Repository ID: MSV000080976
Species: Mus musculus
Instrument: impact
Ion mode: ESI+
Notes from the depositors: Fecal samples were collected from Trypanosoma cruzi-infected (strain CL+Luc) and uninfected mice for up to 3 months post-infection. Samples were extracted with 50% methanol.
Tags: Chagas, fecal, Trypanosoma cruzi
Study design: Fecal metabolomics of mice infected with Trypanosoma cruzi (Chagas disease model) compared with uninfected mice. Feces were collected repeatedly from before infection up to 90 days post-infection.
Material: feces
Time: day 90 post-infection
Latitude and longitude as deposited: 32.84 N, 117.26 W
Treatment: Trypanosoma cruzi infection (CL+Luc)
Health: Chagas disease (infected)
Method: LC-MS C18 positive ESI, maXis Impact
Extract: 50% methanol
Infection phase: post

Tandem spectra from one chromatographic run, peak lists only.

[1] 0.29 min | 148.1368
{60.0872, 4};
{68.9870, 6};
{84.0494, 64};
{84.0860, 92};
{85.0333, 4};
{85.0925, 18};
{86.9978, 26};
{96.9923, 8};
{100.0292, 4};
{100.1170, 20};
{102.0596, 6};
{105.0082, 20};
{110.0131, 6};
{115.0272, 5};
{123.0180, 12};
{128.0246, 12};
{130.0553, 4};
{131.0202, 5};
{133.0370, 8};
{138.9673, 4};
{146.0349, 7};
{148.1362, 100}

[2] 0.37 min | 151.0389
{68.9881, 26};
{69.9897, 4};
{70.9852, 3};
{82.0194, 16};
{86.9974, 100};
{87.9986, 11};
{88.9947, 9};
{95.0659, 3};
{96.9927, 20};
{98.9896, 3};
{100.0281, 16};
{105.0077, 85};
{106.0082, 9};
{107.0047, 7};
{110.0126, 18};
{118.0389, 10};
{123.0178, 30};
{124.9998, 3};
{125.0168, 5};
{128.0228, 31};
{129.0248, 6};
{146.0341, 17}

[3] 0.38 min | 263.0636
{98.9805, 32};
{101.0123, 22};
{119.0225, 29};
{122.0754, 96};
{129.0069, 34};
{131.0226, 35};
{143.0223, 22};
{144.0520, 44};
{144.9884, 19};
{147.0166, 41};
{154.9720, 21};
{155.0224, 32};
{161.0343, 23};
{162.9980, 44};
{171.0170, 25};
{172.9820, 32};
{173.0325, 40};
{182.9653, 19};
{190.9921, 80};
{192.9882, 18};
{200.9761, 38};
{218.9861, 100}

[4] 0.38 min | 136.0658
{91.0600, 3};
{92.0297, 18};
{94.0440, 8};
{109.0547, 7};
{110.0393, 8};
{119.0393, 100};
{120.0414, 5};
{121.0424, 3};
{136.0660, 56}

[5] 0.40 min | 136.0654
{65.0184, 4};
{82.0477, 3};
{91.0595, 6};
{92.0285, 9};
{93.0493, 3};
{94.0443, 11};
{95.0500, 2};
{107.0539, 4};
{109.0546, 7};
{110.0394, 11};
{119.0392, 100};
{120.0416, 6};
{136.0646, 54}

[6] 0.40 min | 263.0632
{98.9799, 21};
{101.0130, 19};
{113.0124, 13};
{119.0218, 30};
{122.0750, 100};
{129.0064, 39};
{131.0237, 21};
{143.0219, 18};
{144.0513, 32};
{145.0378, 23};
{147.0172, 35};
{154.9728, 13};
{155.0233, 23};
{161.0337, 24};
{162.9979, 36};
{171.0158, 17};
{172.9834, 18};
{173.0326, 37};
{185.0328, 19};
{190.9910, 47};
{200.9757, 23};
{218.9865, 61}

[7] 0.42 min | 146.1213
{70.0693, 5};
{84.0500, 23};
{84.0863, 51};
{84.9642, 9};
{85.0337, 4};
{85.0931, 37};
{86.1003, 4};
{100.1163, 100};
{101.1176, 7};
{130.0902, 4}

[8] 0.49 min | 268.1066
{98.9816, 2};
{110.0750, 5};
{122.0764, 2};
{136.0659, 100};
{137.0500, 12};
{137.0682, 5};
{137.1113, 14};
{150.0557, 3};
{152.0593, 7};
{221.1671, 8};
{266.1869, 6}

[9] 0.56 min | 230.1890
{70.0705, 18};
{84.0858, 12};
{96.0849, 11};
{97.0339, 8};
{100.0799, 100};
{101.0804, 7};
{114.0614, 11};
{114.0962, 25};
{116.0737, 10};
{117.0068, 7};
{124.0788, 7};
{126.0601, 9};
{131.0208, 9};
{136.0993, 8};
{142.0893, 38};
{150.0339, 7};
{150.1142, 10};
{168.9990, 7};
{187.0108, 10};
{205.0216, 11};
{228.1467, 10};
{230.1892, 13}

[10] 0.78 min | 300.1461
{84.0856, 4};
{91.0595, 4};
{93.0753, 5};
{108.0487, 6};
{110.0759, 13};
{120.0855, 5};
{121.0687, 100};
{122.0730, 5};
{126.0617, 4};
{136.0661, 16};
{137.0784, 4};
{144.0715, 4};
{150.0950, 42};
{152.0576, 3};
{156.0781, 4};
{162.0583, 7};
{166.0732, 5};
{167.0221, 3};
{178.0920, 3};
{212.9146, 4};
{282.1339, 9};
{298.1310, 5}

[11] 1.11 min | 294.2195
{72.0871, 10};
{84.0852, 7};
{102.0596, 5};
{107.0527, 34};
{120.0845, 29};
{130.0526, 4};
{147.0479, 7};
{149.0634, 6};
{203.9972, 12};
{206.1210, 100};
{207.1261, 9};
{240.0200, 6};
{277.1891, 6}

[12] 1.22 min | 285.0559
{84.0864, 6};
{118.0695, 13};
{130.0688, 9};
{132.0851, 14};
{143.0755, 8};
{144.0838, 24};
{146.0637, 100};
{147.0644, 8};
{157.0769, 6};
{158.0872, 5};
{159.0957, 34};
{162.0601, 5};
{170.0652, 15};
{188.0737, 100};
{189.0745, 10};
{222.0110, 5};
{234.9537, 9};
{244.9368, 8};
{259.9325, 5};
{263.9042, 14};
{269.9164, 6};
{283.1296, 5}

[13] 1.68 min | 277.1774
{82.0705, 6};
{86.1026, 7};
{100.0801, 46};
{116.0738, 7};
{118.0894, 30};
{132.1074, 7};
{136.0795, 20};
{198.9336, 21};
{203.9407, 7};
{216.9428, 26};
{217.9472, 5};
{230.9361, 6};
{234.9534, 100};
{235.9566, 20};
{236.9554, 7};
{252.9651, 24};
{253.9558, 8};
{254.9646, 5}

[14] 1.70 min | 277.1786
{82.0695, 7};
{100.0807, 31};
{118.0896, 25};
{136.0792, 7};
{152.9561, 5};
{169.9339, 4};
{198.9330, 22};
{203.9430, 4};
{216.9427, 38};
{217.9437, 5};
{234.9546, 100};
{235.9538, 19};
{236.9556, 5};
{252.9634, 16};
{253.9611, 4};
{257.9681, 4}

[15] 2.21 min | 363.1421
{84.0857, 6};
{86.0404, 20};
{111.0621, 6};
{116.0738, 6};
{136.0797, 7};
{144.0852, 6};
{148.0439, 6};
{184.0795, 7};
{212.0790, 5};
{219.0776, 5};
{232.1129, 8};
{251.0703, 5};
{260.1059, 24};
{278.1157, 51};
{285.1008, 5};
{304.0932, 100};
{305.0985, 15};
{338.9129, 7}

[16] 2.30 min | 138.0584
{78.0391, 28};
{79.0462, 16};
{80.0556, 7};
{96.0490, 14};
{108.0511, 9};
{124.0419, 6};
{138.0584, 100}

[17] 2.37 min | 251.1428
{84.0856, 14};
{98.0634, 5};
{120.0848, 5};
{137.0637, 20};
{144.0877, 8};
{146.0604, 7};
{158.0982, 5};
{162.0623, 7};
{163.0426, 15};
{168.0817, 5};
{172.0784, 11};
{174.9855, 8};
{198.9319, 13};
{205.1332, 13};
{216.9411, 20};
{234.9534, 100};
{235.9507, 8}

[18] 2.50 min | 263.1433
{70.0698, 11};
{72.0860, 7};
{84.0869, 11};
{107.0512, 7};
{115.0599, 7};
{118.0706, 5};
{122.0392, 5};
{137.0631, 84};
{142.0685, 11};
{143.0751, 6};
{144.0833, 11};
{146.0632, 8};
{160.0816, 7};
{170.0635, 100};
{171.0674, 9};
{177.0611, 7};
{179.0739, 5};
{188.0739, 22};
{189.0793, 5};
{197.0436, 10};
{234.9543, 8};
{250.1479, 7}

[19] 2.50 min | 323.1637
{70.0699, 7};
{84.0863, 10};
{86.1023, 8};
{108.0554, 4};
{120.0804, 7};
{127.1022, 6};
{128.0747, 5};
{129.1050, 6};
{136.0820, 5};
{137.0650, 5};
{143.0760, 5};
{144.0844, 100};
{145.0757, 4};
{156.0810, 12};
{162.0580, 16};
{174.0758, 5};
{175.1231, 5};
{185.1108, 8};
{207.1104, 5};
{208.1091, 4};
{276.1249, 6};
{305.1498, 4}

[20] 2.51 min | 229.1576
{69.0749, 5};
{70.0714, 46};
{72.0873, 35};
{86.1009, 66};
{107.0519, 8};
{116.0749, 100};
{117.0771, 5};
{123.0489, 7};
{149.0638, 18};
{155.0622, 3};
{163.0780, 5};
{182.0727, 3};
{194.1583, 4};
{201.0470, 3}

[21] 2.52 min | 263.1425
{70.0703, 14};
{72.0882, 6};
{84.0509, 7};
{84.0847, 7};
{107.0540, 9};
{115.0559, 5};
{118.0673, 8};
{120.0845, 11};
{137.0625, 43};
{142.0701, 18};
{143.0765, 6};
{146.0659, 12};
{155.0675, 4};
{160.0818, 8};
{170.0634, 100};
{171.0671, 13};
{188.0725, 37};
{189.0755, 11};
{197.0433, 8};
{234.9554, 11};
{244.9416, 7};
{261.1305, 8}

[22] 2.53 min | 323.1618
{70.0716, 9};
{84.0476, 5};
{84.0866, 8};
{110.0762, 9};
{120.0858, 8};
{129.1055, 5};
{136.0789, 8};
{137.0646, 7};
{144.0845, 100};
{145.0863, 7};
{147.1138, 4};
{156.0857, 14};
{158.0883, 5};
{162.0577, 16};
{168.0847, 5};
{174.0768, 7};
{185.1085, 7};
{192.0746, 5};
{206.0908, 5};
{223.1280, 5};
{287.1523, 4};
{305.1562, 11}

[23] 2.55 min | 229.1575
{70.0705, 28};
{72.0873, 6};
{84.0873, 4};
{86.1007, 61};
{107.0524, 6};
{109.0667, 4};
{110.0720, 4};
{116.0742, 100};
{117.0789, 4};
{123.0481, 8};
{144.0854, 5};
{149.0620, 13};
{162.0592, 4};
{163.0763, 4};
{175.9840, 4}

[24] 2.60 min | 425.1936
{84.0500, 6};
{84.0875, 7};
{116.0724, 6};
{120.0859, 10};
{138.0585, 5};
{142.0891, 5};
{152.0708, 6};
{162.0588, 7};
{166.0911, 7};
{178.0941, 5};
{196.1001, 21};
{214.1102, 50};
{215.1125, 9};
{232.1203, 26};
{244.0968, 5};
{263.1367, 6};
{292.1181, 9};
{343.1657, 5};
{345.1446, 9};
{389.1711, 100};
{390.1756, 24};
{407.1817, 10}

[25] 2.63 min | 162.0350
{77.0424, 3};
{79.0594, 3};
{89.0433, 32};
{90.0451, 4};
{91.0591, 4};
{104.0531, 4};
{105.0505, 3};
{106.0699, 6};
{107.0538, 13};
{116.0534, 100};
{117.0353, 2};
{117.0584, 12};
{133.0562, 11};
{134.0634, 30};
{135.0491, 3};
{135.0680, 3};
{137.0310, 3};
{143.0406, 5};
{144.0483, 79};
{145.0529, 7};
{146.0634, 9};
{148.0439, 3}

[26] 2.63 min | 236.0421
{116.0515, 7};
{133.0575, 5};
{134.0642, 17};
{144.0485, 18};
{146.0612, 7};
{147.0486, 5};
{148.0447, 7};
{161.0510, 13};
{162.0587, 100};
{163.0614, 9};
{164.0695, 5};
{176.0737, 4};
{184.0105, 4};
{190.0512, 4};
{192.0359, 9};
{202.0207, 14};
{210.0464, 10};
{218.0138, 5};
{220.0318, 17};
{221.1353, 5};
{228.0598, 6};
{233.9874, 7}

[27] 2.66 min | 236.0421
{116.0534, 14};
{133.0547, 4};
{134.0644, 12};
{144.0478, 21};
{146.0643, 6};
{148.0427, 3};
{161.0507, 6};
{162.0584, 100};
{163.0622, 11};
{174.0249, 5};
{178.0544, 4};
{184.0104, 5};
{190.0540, 5};
{192.0353, 8};
{202.0221, 8};
{208.0079, 6};
{208.0634, 5};
{210.0452, 13};
{218.0151, 6};
{220.0300, 7};
{228.0576, 8};
{233.9888, 4}

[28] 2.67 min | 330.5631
{134.0638, 3};
{144.0477, 5};
{162.0586, 100};
{163.0616, 9};
{174.0258, 3};
{190.0526, 4};
{192.0361, 4};
{202.0205, 9};
{208.0633, 8};
{210.0464, 8};
{218.0151, 2};
{220.0305, 10};
{228.0566, 4};
{236.0271, 3};
{238.0414, 13};
{246.0099, 9};
{254.0355, 6};
{256.0520, 11};
{264.0204, 20};
{282.0307, 37};
{283.0333, 4};
{300.0401, 5}

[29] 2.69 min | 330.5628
{134.0637, 3};
{144.0483, 5};
{162.0585, 100};
{163.0612, 9};
{190.0527, 3};
{192.0356, 5};
{202.0202, 9};
{208.0634, 9};
{210.0462, 7};
{218.0153, 2};
{220.0307, 9};
{228.0565, 5};
{236.0274, 3};
{238.0412, 12};
{246.0098, 8};
{254.0363, 6};
{256.0513, 11};
{264.0203, 19};
{265.0234, 2};
{282.0305, 33};
{283.0332, 4};
{300.0415, 5}

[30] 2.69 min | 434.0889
{162.0583, 54};
{163.0615, 6};
{190.0528, 7};
{208.0634, 15};
{230.0449, 100};
{231.0474, 6};
{238.0417, 2};
{246.0094, 6};
{256.0516, 3};
{264.0201, 14};
{282.0305, 26};
{283.0332, 4};
{300.0405, 4}
